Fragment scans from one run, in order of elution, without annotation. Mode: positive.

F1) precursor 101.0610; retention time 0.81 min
mass	101.060	100.073	100.054
rel_int	100	20	10

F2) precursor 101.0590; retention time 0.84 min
mass	101.060	83.032
rel_int	100	20

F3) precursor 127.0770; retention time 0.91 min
mass	127.075	99.081	114.040
rel_int	100	89	62

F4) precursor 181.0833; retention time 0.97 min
mass	181.081	93.066	159.967	165.105	124.068	155.084
rel_int	100	19	18	13	10	10

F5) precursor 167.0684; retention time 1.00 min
mass	167.065	161.970	125.985	162.003	111.084	84.888
rel_int	100	20	17	17	15	8

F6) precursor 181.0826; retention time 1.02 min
mass	181.079	159.968	141.960	151.077	151.116	137.060	82.023	159.109	177.983	99.038
rel_int	100	13	9	8	7	7	6	3	3	3

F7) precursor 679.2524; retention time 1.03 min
mass	365.136	337.107	366.138	365.092	338.101
rel_int	100	69	30	17	7

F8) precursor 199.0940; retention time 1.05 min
mass	199.096	190.044
rel_int	100	25

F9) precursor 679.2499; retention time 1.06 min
mass	365.137	337.105	366.140	338.109	367.145	366.079
rel_int	100	65	23	14	5	4

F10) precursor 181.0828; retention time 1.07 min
mass	181.082	159.973	159.952	123.044	148.980	158.979	105.038	163.073
rel_int	100	12	8	8	7	6	5	5

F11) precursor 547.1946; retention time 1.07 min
mass	337.105	338.108	233.083	337.051	365.132
rel_int	100	21	11	9	7

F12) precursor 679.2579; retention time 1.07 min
mass	365.135	337.106	366.142	338.111
rel_int	100	44	29	12

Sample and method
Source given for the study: environmental samples
MS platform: maXis
Study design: Soil swabs were collected near human cadavers placed outdoors at three facilities across four seasons to follow metabolite changes during decomposition. Blank swabs and solvent blanks were included.
Material: soil swab near human cadaver
Treatment: cadaver decomposition
Method: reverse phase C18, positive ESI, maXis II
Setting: semi-arid steppe facility
Project: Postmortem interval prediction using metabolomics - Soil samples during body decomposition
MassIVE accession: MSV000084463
